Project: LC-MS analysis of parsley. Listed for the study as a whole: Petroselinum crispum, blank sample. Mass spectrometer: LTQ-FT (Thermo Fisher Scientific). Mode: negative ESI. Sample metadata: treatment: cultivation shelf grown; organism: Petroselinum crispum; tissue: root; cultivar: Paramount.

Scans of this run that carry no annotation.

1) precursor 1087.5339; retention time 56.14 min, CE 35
456.520 = 41
523.517 = 36
524.567 = 31
549.575 = 52
550.523 = 61
551.511 = 39
732.560 = 63
733.552 = 38
746.525 = 51
925.716 = 267
926.591 = 1000
927.552 = 728

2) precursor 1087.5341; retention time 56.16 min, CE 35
455.341 = 55
523.454 = 54
549.428 = 70
550.503 = 43
551.604 = 32
595.419 = 35
731.494 = 50
732.557 = 49
745.524 = 61
746.573 = 40
757.466 = 33
775.479 = 31
925.557 = 961
926.535 = 1000
955.679 = 33

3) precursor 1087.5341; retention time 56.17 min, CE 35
456.459 = 30
524.517 = 31
549.458 = 37
550.505 = 57
552.535 = 32
732.590 = 48
733.622 = 33
746.573 = 43
925.714 = 231
926.585 = 1000
927.639 = 705

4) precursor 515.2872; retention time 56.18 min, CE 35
177.084 = 53
178.046 = 120
218.167 = 64
219.089 = 54
250.120 = 99
311.304 = 100
327.273 = 374
343.284 = 144
353.712 = 54
370.272 = 83
380.337 = 56
386.260 = 275
396.351 = 264
398.450 = 66
413.488 = 59
414.411 = 397
428.813 = 107
429.520 = 70
439.353 = 1000
456.531 = 126
471.359 = 740
497.336 = 404

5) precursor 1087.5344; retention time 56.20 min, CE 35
524.586 = 38
549.460 = 55
550.489 = 72
551.522 = 58
596.471 = 30
732.521 = 72
733.554 = 41
746.483 = 46
747.645 = 43
758.583 = 34
776.469 = 35
925.812 = 332
926.613 = 971
927.650 = 1000

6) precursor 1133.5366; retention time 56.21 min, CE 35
571.188 = 537
634.634 = 73
924.609 = 601
957.216 = 619
1031.145 = 250
1045.406 = 202
1049.632 = 222
1061.601 = 118
1063.210 = 184
1067.313 = 409
1075.674 = 260
1091.569 = 696
1103.250 = 209
1105.462 = 411
1110.804 = 198
1117.754 = 1000
1119.951 = 270
1120.803 = 334

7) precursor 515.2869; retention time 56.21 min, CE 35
177.229 = 86
178.141 = 86
219.175 = 32
250.179 = 135
274.240 = 34
295.276 = 41
311.321 = 113
327.303 = 288
343.220 = 162
354.287 = 218
370.343 = 73
386.419 = 202
396.258 = 222
412.502 = 64
414.359 = 330
422.411 = 39
428.419 = 38
429.259 = 110
439.414 = 1000
456.472 = 172
471.414 = 699
497.361 = 419

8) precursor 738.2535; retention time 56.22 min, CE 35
254.013 = 36
272.264 = 114
304.122 = 36
306.110 = 96
431.341 = 33
464.957 = 32
562.257 = 301
564.398 = 36
586.257 = 46
658.238 = 58
676.271 = 86
677.763 = 87
678.383 = 1000
690.331 = 34
694.259 = 80
702.237 = 112
708.295 = 47
720.322 = 361

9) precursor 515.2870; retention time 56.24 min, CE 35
177.034 = 72
178.008 = 137
194.103 = 75
218.139 = 130
250.106 = 137
260.288 = 120
311.327 = 155
327.260 = 332
343.355 = 134
354.384 = 296
368.408 = 58
370.333 = 69
386.372 = 192
396.372 = 226
414.409 = 255
422.448 = 54
429.275 = 143
439.333 = 1000
454.282 = 53
456.485 = 127
471.386 = 703
497.399 = 446

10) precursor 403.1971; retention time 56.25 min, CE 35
145.110 = 82
256.966 = 98
273.066 = 74
275.165 = 475
307.181 = 123
315.270 = 112
323.259 = 128
329.261 = 79
339.394 = 572
341.094 = 393
353.013 = 109
357.217 = 1000
358.205 = 614
359.187 = 385
360.374 = 100
371.409 = 452
373.429 = 136
375.440 = 106
383.322 = 89
385.069 = 670
386.405 = 108
388.121 = 197

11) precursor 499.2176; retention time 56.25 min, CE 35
153.081 = 41
161.015 = 258
164.953 = 104
167.052 = 50
185.017 = 101
188.922 = 40
266.962 = 108
273.042 = 40
291.216 = 78
297.215 = 571
324.297 = 47
361.387 = 49
403.318 = 39
425.302 = 81
435.397 = 39
439.483 = 39
452.965 = 320
455.398 = 341
463.193 = 77
469.337 = 1000
480.372 = 85
481.294 = 150

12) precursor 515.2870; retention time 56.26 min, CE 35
178.111 = 74
219.138 = 79
250.170 = 74
312.373 = 83
327.352 = 85
328.391 = 286
343.307 = 60
344.412 = 95
354.158 = 61
355.416 = 182
371.370 = 60
387.351 = 236
396.258 = 91
397.379 = 166
413.496 = 68
415.402 = 279
430.339 = 136
439.362 = 106
440.383 = 1000
457.548 = 147
472.293 = 732
498.432 = 398

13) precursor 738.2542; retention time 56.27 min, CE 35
254.205 = 115
272.177 = 116
304.038 = 37
306.213 = 179
371.241 = 34
433.217 = 37
514.224 = 35
545.210 = 35
562.228 = 607
564.466 = 97
620.080 = 57
638.401 = 38
640.451 = 56
658.453 = 80
662.522 = 51
676.154 = 39
678.226 = 1000
694.302 = 143
702.293 = 64
720.293 = 469

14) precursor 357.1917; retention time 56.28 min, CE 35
150.978 = 61
167.183 = 76
200.176 = 133
211.172 = 41
229.195 = 50
231.993 = 35
241.140 = 88
265.094 = 37
271.252 = 56
277.021 = 45
283.287 = 38
285.221 = 174
297.108 = 294
311.138 = 542
313.178 = 68
314.003 = 48
315.331 = 73
326.995 = 76
339.230 = 1000
340.204 = 106
341.214 = 174
342.249 = 287

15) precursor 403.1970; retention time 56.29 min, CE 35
132.881 = 136
150.975 = 101
179.222 = 91
181.184 = 81
189.197 = 90
221.872 = 92
255.000 = 111
273.020 = 98
307.000 = 67
311.138 = 103
325.207 = 183
329.166 = 270
345.373 = 80
357.135 = 1000
358.361 = 398
359.298 = 455
371.255 = 238
374.930 = 96
376.330 = 70
381.806 = 96
385.043 = 416
386.191 = 98

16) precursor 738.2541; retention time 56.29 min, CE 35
272.055 = 182
304.119 = 56
306.060 = 290
385.221 = 48
550.382 = 73
561.750 = 88
562.362 = 371
564.319 = 74
602.330 = 55
609.234 = 75
617.464 = 83
620.430 = 118
646.741 = 61
652.242 = 87
678.303 = 1000
684.955 = 59
692.318 = 79
694.279 = 351
702.384 = 155
708.256 = 151
715.784 = 49
720.303 = 655

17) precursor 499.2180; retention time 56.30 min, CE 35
161.050 = 57
165.108 = 53
185.087 = 70
193.163 = 31
208.786 = 40
216.893 = 72
266.822 = 384
273.204 = 141
291.298 = 171
297.187 = 556
309.183 = 116
316.994 = 33
413.355 = 83
425.173 = 68
431.806 = 43
439.429 = 98
453.218 = 227
455.187 = 415
463.163 = 139
466.981 = 39
469.331 = 1000
481.458 = 98

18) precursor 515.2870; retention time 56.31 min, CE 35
177.201 = 58
178.183 = 67
218.191 = 107
312.345 = 94
328.340 = 152
344.359 = 95
355.318 = 170
371.283 = 132
381.393 = 64
387.367 = 107
396.223 = 67
397.304 = 141
398.380 = 67
414.288 = 69
415.357 = 337
429.397 = 77
430.255 = 138
440.374 = 1000
454.298 = 86
457.429 = 112
472.427 = 625
498.370 = 354

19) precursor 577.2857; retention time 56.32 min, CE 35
239.127 = 48
373.198 = 78
455.284 = 59
515.244 = 62
517.454 = 96
531.315 = 1000
533.263 = 76
541.310 = 35
559.371 = 86
561.994 = 124

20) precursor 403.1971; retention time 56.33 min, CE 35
255.317 = 109
273.044 = 130
275.138 = 89
279.866 = 183
297.218 = 128
305.297 = 96
307.111 = 99
315.319 = 90
319.215 = 97
323.068 = 159
343.240 = 134
357.093 = 1000
358.270 = 524
359.191 = 796
361.147 = 127
367.079 = 427
373.366 = 351
375.151 = 447
383.143 = 230
384.727 = 306
385.439 = 428
386.355 = 134

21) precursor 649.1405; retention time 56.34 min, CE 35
272.189 = 141
273.293 = 94
299.172 = 63
305.203 = 31
375.196 = 124
376.345 = 86
399.218 = 185
455.415 = 69
461.263 = 54
501.341 = 81
502.059 = 88
518.261 = 42
520.046 = 74
553.287 = 43
572.047 = 86
603.485 = 83
606.092 = 1000
611.833 = 40
614.345 = 146
631.347 = 218
632.375 = 174
633.534 = 105

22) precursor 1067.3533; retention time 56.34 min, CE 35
535.124 = 30
679.373 = 163
691.366 = 45
709.349 = 191
887.303 = 50
1037.369 = 1000
1049.456 = 198

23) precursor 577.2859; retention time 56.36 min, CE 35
373.100 = 104
401.302 = 41
461.505 = 35
484.179 = 52
491.372 = 93
501.473 = 37
515.439 = 65
517.262 = 54
531.389 = 1000
533.385 = 97
559.255 = 139

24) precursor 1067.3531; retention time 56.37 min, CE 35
535.364 = 33
679.279 = 136
691.249 = 63
709.304 = 166
857.348 = 41
1037.416 = 1000
1049.318 = 210

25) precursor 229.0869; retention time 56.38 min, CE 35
173.955 = 1000
214.099 = 32

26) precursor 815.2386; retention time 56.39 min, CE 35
305.347 = 47
376.104 = 67
451.985 = 65
486.089 = 87
487.312 = 142
504.202 = 157
505.199 = 145
506.586 = 86
520.445 = 81
538.229 = 1000
539.288 = 252
545.281 = 111
587.086 = 126
637.716 = 86
685.239 = 60
720.280 = 63
753.511 = 49
759.996 = 50
770.264 = 85
771.277 = 391
796.336 = 633
797.405 = 326

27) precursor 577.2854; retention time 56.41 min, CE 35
373.246 = 80
414.895 = 31
455.328 = 34
491.240 = 31
515.292 = 58
531.405 = 1000
533.217 = 40
559.331 = 78

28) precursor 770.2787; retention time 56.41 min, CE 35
272.168 = 63
306.159 = 594
431.256 = 155
439.377 = 67
457.347 = 319
458.317 = 42
545.108 = 42
546.377 = 120
594.360 = 81
676.319 = 91
678.207 = 167
680.696 = 50
682.397 = 57
694.204 = 74
702.332 = 126
706.185 = 43
708.433 = 93
720.298 = 600
726.364 = 118
734.245 = 92
738.269 = 1000
752.189 = 212

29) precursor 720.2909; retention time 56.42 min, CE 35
254.139 = 85
272.131 = 335
296.230 = 35
306.141 = 378
342.220 = 49
415.267 = 96
447.258 = 1000
511.297 = 54
516.321 = 39
525.365 = 68
557.604 = 68
564.953 = 47
591.430 = 40
618.406 = 33
633.826 = 79
673.257 = 57
675.417 = 192
676.487 = 70
688.299 = 138
702.161 = 296

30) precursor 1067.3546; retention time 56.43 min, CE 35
647.356 = 54
679.331 = 219
691.293 = 69
709.280 = 120
1037.375 = 1000
1049.375 = 223

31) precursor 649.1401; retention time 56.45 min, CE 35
272.022 = 33
337.175 = 43
375.347 = 64
603.342 = 49
605.351 = 1000
630.496 = 150
631.344 = 51

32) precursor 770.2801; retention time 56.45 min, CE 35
254.122 = 53
272.155 = 51
306.241 = 525
431.076 = 85
457.221 = 77
545.238 = 59
546.099 = 76
594.331 = 52
676.347 = 80
678.324 = 269
690.138 = 40
694.219 = 74
702.245 = 126
708.195 = 169
720.200 = 216
726.236 = 65
733.772 = 42
734.376 = 95
738.287 = 1000
752.273 = 208

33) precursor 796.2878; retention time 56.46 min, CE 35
254.049 = 84
306.169 = 76
323.151 = 72
375.240 = 276
390.281 = 69
408.259 = 51
417.249 = 50
442.273 = 85
452.194 = 99
468.182 = 85
470.299 = 103
486.269 = 472
504.279 = 1000
520.269 = 66
538.318 = 210
667.316 = 119
734.435 = 50
744.289 = 110
751.515 = 122
752.418 = 95
762.340 = 253
778.370 = 568

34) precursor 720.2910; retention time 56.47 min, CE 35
254.103 = 77
265.133 = 37
272.178 = 466
296.160 = 34
306.137 = 510
381.294 = 90
413.177 = 85
415.286 = 99
447.335 = 1000
511.392 = 45
525.391 = 99
564.648 = 30
591.206 = 31
675.275 = 82
676.366 = 89
688.262 = 46
702.175 = 231

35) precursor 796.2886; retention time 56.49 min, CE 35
254.077 = 39
288.173 = 41
323.227 = 81
341.250 = 42
375.236 = 311
408.304 = 47
417.236 = 49
442.094 = 60
452.204 = 126
460.298 = 57
470.365 = 102
486.177 = 450
504.330 = 1000
520.262 = 46
538.255 = 201
667.357 = 140
700.282 = 40
744.425 = 130
751.346 = 146
752.447 = 51
762.356 = 142
778.322 = 474

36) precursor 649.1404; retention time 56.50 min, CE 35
376.172 = 35
511.388 = 33
515.610 = 35
576.741 = 36
605.348 = 1000

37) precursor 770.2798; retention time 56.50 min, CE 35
306.176 = 577
431.211 = 118
457.225 = 54
497.306 = 34
546.396 = 40
594.291 = 30
652.143 = 49
676.095 = 43
678.233 = 176
694.221 = 111
702.307 = 118
708.285 = 123
720.272 = 404
726.516 = 53
734.364 = 43
738.290 = 1000
752.167 = 168

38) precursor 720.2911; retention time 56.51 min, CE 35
254.092 = 204
272.115 = 504
288.038 = 77
306.167 = 667
353.318 = 34
387.349 = 34
395.314 = 62
413.279 = 43
415.187 = 44
447.331 = 1000
525.248 = 47
591.434 = 36
601.883 = 37
623.863 = 40
634.399 = 34
668.232 = 34
673.850 = 46
675.262 = 43
676.400 = 103
688.334 = 221
690.252 = 38
702.285 = 341

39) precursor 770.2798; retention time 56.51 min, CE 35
306.133 = 124
308.091 = 82
432.171 = 30
446.185 = 42
588.364 = 83
606.383 = 36
634.222 = 96
678.231 = 32
680.257 = 47
692.401 = 31
696.391 = 48
704.262 = 112
710.138 = 41
720.280 = 56
722.299 = 383
727.950 = 47
739.662 = 116
740.303 = 1000
754.310 = 94

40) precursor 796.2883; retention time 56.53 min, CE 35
254.163 = 61
288.190 = 98
323.196 = 90
341.261 = 58
375.228 = 323
390.263 = 61
408.244 = 47
417.261 = 65
442.300 = 59
452.275 = 103
460.435 = 43
468.279 = 44
470.332 = 81
486.280 = 426
504.264 = 1000
520.368 = 43
538.173 = 219
667.276 = 121
744.394 = 146
751.321 = 44
762.356 = 148
778.293 = 446

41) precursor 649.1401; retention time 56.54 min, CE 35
249.193 = 38
589.523 = 47
603.190 = 48
605.226 = 1000
630.555 = 57
631.504 = 45

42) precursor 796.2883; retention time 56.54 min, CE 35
288.043 = 143
323.250 = 201
375.203 = 401
376.222 = 249
377.226 = 182
452.234 = 168
470.237 = 183
486.217 = 430
487.322 = 417
488.330 = 230
504.212 = 1000
505.226 = 985
506.265 = 628
538.239 = 420
539.260 = 254
668.347 = 139
745.426 = 218
746.323 = 214
763.370 = 269
764.329 = 180
779.260 = 667
780.273 = 753

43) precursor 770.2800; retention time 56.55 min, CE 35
306.077 = 131
307.126 = 43
308.066 = 65
431.318 = 33
546.292 = 36
558.313 = 40
564.170 = 33
587.375 = 87
588.235 = 110
596.456 = 76
634.312 = 77
678.386 = 45
680.203 = 54
682.257 = 31
692.382 = 41
696.272 = 81
704.451 = 99
722.315 = 382
728.286 = 126
739.442 = 119
740.196 = 1000
749.795 = 36

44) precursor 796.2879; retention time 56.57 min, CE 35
254.218 = 56
288.190 = 57
306.235 = 65
323.260 = 84
375.206 = 323
442.335 = 70
452.288 = 98
468.274 = 52
470.256 = 98
486.218 = 361
487.273 = 79
504.269 = 1000
505.267 = 165
538.244 = 207
539.203 = 47
667.350 = 118
744.301 = 160
745.322 = 49
762.343 = 168
763.410 = 57
778.265 = 391
779.269 = 137

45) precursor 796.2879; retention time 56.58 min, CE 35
323.158 = 111
375.161 = 414
376.218 = 234
377.240 = 146
442.262 = 120
452.247 = 138
470.211 = 118
486.202 = 313
487.199 = 343
488.323 = 141
504.228 = 1000
505.288 = 864
506.294 = 379
538.235 = 205
539.243 = 245
668.443 = 186
745.364 = 173
746.437 = 115
763.332 = 216
764.316 = 135
779.308 = 519
780.357 = 475

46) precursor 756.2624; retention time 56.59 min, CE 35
272.165 = 31
304.215 = 67
306.133 = 153
329.330 = 37
403.082 = 51
404.406 = 35
451.261 = 99
483.175 = 61
562.105 = 33
580.258 = 1000
694.308 = 87
708.374 = 43
711.986 = 227
720.345 = 352
724.354 = 62
726.264 = 42
738.284 = 814

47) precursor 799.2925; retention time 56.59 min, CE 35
375.271 = 263
376.226 = 173
377.238 = 273
453.258 = 152
471.257 = 136
486.210 = 301
487.243 = 215
488.177 = 335
504.187 = 646
505.251 = 710
506.282 = 1000
507.333 = 278
538.216 = 291
539.232 = 170
540.305 = 351
669.348 = 139
746.275 = 224
763.367 = 179
764.331 = 271
765.334 = 153
780.322 = 732
781.274 = 647

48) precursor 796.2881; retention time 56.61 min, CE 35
254.161 = 67
288.196 = 71
306.183 = 54
323.196 = 90
375.183 = 304
376.246 = 85
442.197 = 79
452.204 = 115
470.273 = 78
486.222 = 325
487.136 = 105
504.237 = 1000
505.314 = 293
538.169 = 201
539.303 = 62
667.314 = 86
744.286 = 111
745.227 = 94
762.198 = 126
763.323 = 104
778.341 = 320
779.355 = 276

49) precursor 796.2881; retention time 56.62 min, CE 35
254.125 = 100
323.186 = 122
375.182 = 414
376.176 = 238
377.301 = 102
452.200 = 120
470.271 = 118
486.215 = 395
487.209 = 360
488.310 = 110
504.254 = 1000
505.214 = 991
506.264 = 359
538.252 = 172
539.257 = 242
540.228 = 110
668.345 = 181
745.323 = 234
763.188 = 375
764.386 = 126
779.307 = 632
780.338 = 321

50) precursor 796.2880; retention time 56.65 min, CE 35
288.158 = 67
306.121 = 73
323.153 = 104
375.164 = 337
376.138 = 59
442.261 = 68
452.192 = 106
470.271 = 95
486.195 = 401
487.214 = 118
504.216 = 1000
505.225 = 282
520.187 = 55
538.136 = 220
667.305 = 88
668.384 = 49
744.344 = 198
745.302 = 56
762.261 = 166
763.374 = 75
778.304 = 359
779.326 = 166

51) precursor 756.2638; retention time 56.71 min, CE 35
272.109 = 67
304.235 = 96
306.162 = 57
329.333 = 33
451.297 = 157
580.251 = 1000
586.317 = 39
708.269 = 42
712.489 = 61
720.307 = 340
737.747 = 319
738.452 = 639

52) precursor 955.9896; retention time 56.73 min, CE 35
523.454 = 101
569.465 = 36
613.469 = 111
731.571 = 59
793.561 = 1000
794.581 = 162
835.585 = 35

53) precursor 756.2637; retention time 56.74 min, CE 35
272.146 = 64
304.218 = 119
306.199 = 83
451.187 = 153
545.205 = 31
580.278 = 1000
676.316 = 35
694.243 = 33
696.123 = 33
708.265 = 74
712.276 = 116
720.323 = 518
738.213 = 897

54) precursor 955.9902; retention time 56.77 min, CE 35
523.508 = 92
613.435 = 101
731.520 = 47
793.514 = 1000
794.594 = 142

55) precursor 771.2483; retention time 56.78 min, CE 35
269.061 = 362
501.335 = 54
545.228 = 1000
563.300 = 50
738.156 = 69
739.222 = 33
753.277 = 31

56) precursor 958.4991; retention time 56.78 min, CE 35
524.544 = 63
525.514 = 62
526.594 = 46
614.557 = 43
615.625 = 40
616.653 = 48
734.648 = 49
793.549 = 69
794.522 = 301
795.571 = 561
796.534 = 1000

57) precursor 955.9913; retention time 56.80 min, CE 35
523.504 = 88
569.492 = 37
613.482 = 95
731.539 = 53
793.509 = 1000
794.545 = 177

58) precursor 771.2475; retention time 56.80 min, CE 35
269.026 = 349
501.208 = 51
545.217 = 1000
563.168 = 59
753.402 = 38

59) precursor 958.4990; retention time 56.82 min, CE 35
524.472 = 56
525.518 = 58
571.621 = 32
614.562 = 55
615.527 = 83
616.491 = 32
733.492 = 33
734.562 = 34
777.539 = 33
793.539 = 93
794.540 = 298
795.557 = 1000
796.595 = 561

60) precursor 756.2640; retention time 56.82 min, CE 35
304.201 = 51
305.308 = 52
306.203 = 58
329.395 = 31
403.226 = 51
452.362 = 32
481.298 = 43
484.339 = 105
499.354 = 59
580.083 = 312
581.326 = 976
639.231 = 46
677.200 = 44
684.254 = 44
685.415 = 36
709.316 = 97
713.210 = 141
721.272 = 551
738.753 = 347
739.391 = 1000

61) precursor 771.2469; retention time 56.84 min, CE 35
269.084 = 349
306.203 = 59
501.294 = 64
545.206 = 1000
563.253 = 44
720.259 = 34
738.200 = 85
739.215 = 34
752.229 = 32

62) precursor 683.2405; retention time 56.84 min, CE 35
209.997 = 114
254.098 = 717
265.098 = 81
272.194 = 736
291.703 = 43
306.137 = 122
410.098 = 301
484.239 = 48
497.480 = 50
538.816 = 45
545.009 = 46
550.367 = 51
554.316 = 688
587.367 = 64
596.361 = 55
625.196 = 54
639.259 = 121
647.220 = 47
661.390 = 58
663.385 = 40
664.773 = 162
665.437 = 1000

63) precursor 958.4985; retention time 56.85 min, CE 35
524.515 = 81
525.456 = 90
526.632 = 40
614.253 = 66
615.476 = 78
616.590 = 84
633.598 = 32
733.579 = 45
734.637 = 45
793.413 = 31
794.502 = 271
795.553 = 774
796.592 = 1000
838.631 = 33
